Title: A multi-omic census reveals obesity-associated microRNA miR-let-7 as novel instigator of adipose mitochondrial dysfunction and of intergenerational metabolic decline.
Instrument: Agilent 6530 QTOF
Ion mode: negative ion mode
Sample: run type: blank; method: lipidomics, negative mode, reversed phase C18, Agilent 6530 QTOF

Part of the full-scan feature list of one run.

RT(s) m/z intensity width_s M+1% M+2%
105 417.321 1.2e3 59 - -
105 403.120 9.3e2 4 - -
106 301.006 1.6e3 58 - -
106 687.411 1.1e3 12 - -
107 1040.034 1.2e3 2 - -
107 542.323 1.0e3 16 - -
107 422.151 1.4e3 24 - -
108 505.000 9.7e2 27 - -
108 377.092 9.3e2 26 - -
109 303.005 1.1e3 8 - -
109 441.252 1.1e3 5 - -
109 629.189 1.0e3 6 - -
110 983.008 1.6e3 63 - -
110 209.008 1.1e3 5 - -
110 219.005 1.5e3 10 - -
111 422.145 1.4e3 4 - -
111 455.107 1.1e3 15 - -
111 203.030 1.0e3 3 - -
112 195.087 1.4e3 5 - -
112 297.244 1.1e3 5 - -
112 337.227 1.1e3 6 - -
112 303.001 9.2e2 13 - -
113 401.136 1.4e3 28 - -
113 283.040 1.1e3 7 - -
113 195.995 1.0e3 20 - -
114 497.293 1.4e3 14 44 -
114 423.149 1.3e3 9 - -
114 223.139 1.1e3 4 - -
115 345.074 1.3e3 10 - -
115 643.386 1.2e3 10 - -
115 292.033 1.0e3 7 - -
115 381.233 9.5e2 18 - -
116 255.016 1.1e3 4 - -
116 209.008 9.9e2 5 - -
116 157.125 1.2e3 12 - -
117 334.079 9.2e2 50 - -
117 146.973 1.6e3 90 - -
117 219.007 1.4e3 2 - -
117 340.126 1.1e3 13 - -
117 422.152 1.0e3 7 - -
117 299.199 9.2e2 5 - -
118 403.126 1.1e3 12 - -
119 335.034 1.1e3 14 - -
119 388.033 1.1e3 19 - -
119 440.999 9.3e2 11 - -
119 269.249 1.1e3 3 - -
119 314.981 1.0e3 21 - -
120 455.108 1.4e3 17 - -
120 255.013 1.3e3 15 - -
120 441.257 1.3e3 19 - -
120 221.014 1.6e3 15 - -
121 226.985 1.0e3 4 - -
121 629.195 1.0e3 8 - -
121 283.045 1.2e3 3 - -
121 291.203 1.1e3 6 - -
122 421.261 1.6e3 6 - -
122 253.033 1.2e3 21 - -
122 292.029 1.3e3 11 - -
122 403.119 1.0e3 4 - -
122 377.094 9.3e2 24 - -
122 160.977 9.3e2 21 - -
123 197.055 1.3e3 3 - -
123 633.034 1.1e3 35 - -
124 219.003 1.2e3 4 - -
124 417.320 1.0e3 3 - -
124 138.023 1.5e3 81 - -
125 282.256 1.1e3 5 - -
125 277.185 1.2e3 6 - -
125 543.302 1.1e3 5 - -
125 223.145 1.1e3 5 - -
126 391.208 1.1e3 6 - -
127 599.360 1.2e3 9 - -
127 321.007 9.7e2 17 - -
127 340.130 9.3e2 3 - -
127 401.135 1.4e3 9 - -
127 209.005 1.3e3 15 - -
128 253.140 1.0e3 7 - -
128 195.993 9.9e2 5 - -
128 121.033 1.4e3 14 - -
128 423.151 1.4e3 13 - -
128 292.034 1.3e3 6 - -
128 422.151 1.1e3 4 - -
128 335.039 1.0e3 13 - -
129 157.126 1.4e3 3 - -
129 195.088 1.5e3 4 - -
129 202.036 1.0e3 3 - -
130 382.015 1.0e3 19 - -
130 456.998 1.7e3 74 - -
130 300.011 1.4e3 17 - -
130 240.982 9.9e2 4 - -
131 219.008 1.6e3 27 - -
132 693.206 9.2e2 9 - -
132 197.051 1.6e3 4 - -
132 134.867 1.5e3 44 - -
132 179.058 1.3e3 21 - -
132 269.247 1.3e3 5 - -
132 401.140 1.1e3 2 - -
133 221.016 1.4e3 8 - -
133 297.246 1.0e3 12 - -
133 430.160 1.0e3 50 - -
